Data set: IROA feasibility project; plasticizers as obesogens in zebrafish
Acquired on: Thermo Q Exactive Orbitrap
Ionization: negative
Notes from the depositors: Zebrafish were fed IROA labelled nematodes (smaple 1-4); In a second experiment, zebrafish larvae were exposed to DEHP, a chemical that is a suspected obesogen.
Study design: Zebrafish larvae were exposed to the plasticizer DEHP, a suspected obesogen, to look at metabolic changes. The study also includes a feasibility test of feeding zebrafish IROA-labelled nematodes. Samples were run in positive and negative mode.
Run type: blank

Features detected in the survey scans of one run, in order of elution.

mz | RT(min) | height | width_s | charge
144.943 | 8.68 | 4.9e3 | 1 | -
91.030 | 8.68 | 4.5e3 | 9 | -
112.989 | 8.69 | 1.0e4 | 2 | -
190.991 | 8.70 | 4.6e3 | 1 | -
93.008 | 8.71 | 1.0e4 | 7 | -
136.910 | 8.72 | 7.3e3 | 5 | -
452.922 | 8.72 | 6.3e3 | 3 | -
154.974 | 8.72 | 4.7e3 | 3 | -
130.984 | 8.72 | 4.7e3 | 2 | -
429.210 | 8.72 | 4.7e3 | 2 | -
187.098 | 8.73 | 5.6e3 | 1 | -
219.893 | 8.73 | 8.0e3 | 7 | -
217.108 | 8.74 | 8.4e3 | 3 | -
261.135 | 8.74 | 5.7e3 | 2 | -
144.992 | 8.75 | 4.5e3 | 2 | -
112.989 | 8.75 | 8.5e3 | 2 | -
99.020 | 8.75 | 7.1e3 | 1 | -
95.025 | 8.75 | 6.7e3 | 5 | -
172.070 | 8.76 | 7.1e3 | 5 | -
127.076 | 8.76 | 8.2e3 | 5 | -
481.265 | 8.77 | 7.1e3 | 2 | -
582.883 | 8.77 | 5.5e3 | 3 | -
440.888 | 8.78 | 9.4e3 | 28 | -
212.979 | 8.78 | 5.0e3 | 5 | -
239.054 | 8.78 | 6.0e3 | 5 | -
238.878 | 8.78 | 5.6e3 | 3 | -
240.911 | 8.78 | 5.1e3 | 1 | -
372.902 | 8.79 | 1.1e4 | 64 | -
112.989 | 8.80 | 1.0e4 | 2 | -
159.979 | 8.80 | 4.8e3 | 4 | -
157.087 | 8.81 | 5.8e3 | 10 | -
115.015 | 8.81 | 5.0e3 | 1 | -
121.944 | 8.83 | 5.0e3 | 2 | -
108.020 | 8.85 | 6.9e3 | 12 | -
452.922 | 8.85 | 6.0e3 | 4 | -
165.019 | 8.85 | 5.5e3 | 3 | -
148.052 | 8.85 | 5.2e3 | 4 | -
160.976 | 8.85 | 5.2e3 | 1 | -
508.876 | 8.85 | 6.0e3 | 1 | -
95.025 | 8.85 | 5.3e3 | 2 | -
112.989 | 8.87 | 9.5e3 | 4 | -
201.113 | 8.89 | 7.2e3 | 2 | -
261.135 | 8.90 | 2.2e4 | 2 | -
259.118 | 8.90 | 4.5e3 | 2 | -
128.878 | 8.90 | 5.0e3 | 3 | -
78.958 | 8.93 | 7.6e3 | 4 | -
144.992 | 8.94 | 4.8e3 | 3 | -
94.980 | 8.94 | 4.8e3 | 2 | -
361.224 | 8.95 | 1.5e4 | 3 | 1
160.976 | 8.96 | 4.8e3 | 2 | -
240.911 | 8.97 | 5.0e3 | 2 | -
259.876 | 8.97 | 4.6e3 | 5 | -
164.836 | 8.97 | 8.7e3 | 7 | -
163.063 | 8.98 | 5.6e3 | 3 | -
120.057 | 8.99 | 7.1e3 | 3 | -
89.991 | 9.00 | 4.7e3 | 1 | -
362.875 | 9.00 | 5.3e3 | 2 | -
94.925 | 9.01 | 4.4e3 | 1 | -
231.124 | 9.01 | 6.9e3 | 2 | -
130.966 | 9.02 | 6.4e3 | 7 | -
173.082 | 9.02 | 5.8e3 | 5 | -
576.863 | 9.03 | 5.3e3 | 2 | -
112.989 | 9.04 | 1.0e4 | 8 | -
219.893 | 9.05 | 9.1e3 | 6 | -
151.040 | 9.06 | 5.8e3 | 6 | -
87.019 | 9.06 | 4.5e3 | 2 | -
149.024 | 9.07 | 1.1e4 | 13 | -
429.211 | 9.07 | 7.0e3 | 1 | -
83.036 | 9.07 | 6.9e3 | 4 | -
165.019 | 9.07 | 6.0e3 | 10 | -
243.946 | 9.11 | 5.7e3 | 6 | -
159.980 | 9.12 | 5.5e3 | 2 | -
644.851 | 9.12 | 5.5e3 | 1 | -
368.889 | 9.14 | 5.4e3 | 3 | -
259.876 | 9.14 | 5.4e3 | 5 | -
84.009 | 9.16 | 8.2e3 | 7 | -
436.877 | 9.16 | 4.6e3 | 4 | -
192.929 | 9.17 | 4.5e3 | 3 | -
374.906 | 9.18 | 4.5e3 | 3 | -
128.878 | 9.19 | 4.6e3 | 1 | -
146.923 | 9.21 | 5.4e3 | 2 | -
89.024 | 9.22 | 1.2e4 | 76 | -
93.008 | 9.22 | 1.1e4 | 26 | -
253.145 | 9.22 | 6.0e3 | 3 | -
243.124 | 9.23 | 1.4e4 | 2 | -
271.051 | 9.24 | 1.4e4 | 2 | -
277.066 | 9.24 | 8.7e3 | 3 | -
165.020 | 9.24 | 6.0e3 | 3 | -
339.036 | 9.24 | 5.3e3 | 2 | -
93.007 | 9.25 | 1.1e4 | 2 | -
113.036 | 9.26 | 6.3e3 | 8 | -
72.992 | 9.26 | 4.5e3 | 2 | -
95.025 | 9.26 | 5.1e3 | 2 | -
112.989 | 9.28 | 1.2e4 | 3 | -
226.966 | 9.28 | 6.4e3 | 7 | -
128.975 | 9.28 | 7.8e3 | 1 | -
394.890 | 9.28 | 6.0e3 | 3 | -
107.036 | 9.29 | 7.2e3 | 4 | -
145.087 | 9.30 | 1.3e4 | 9 | -
188.933 | 9.30 | 6.3e3 | 5 | -
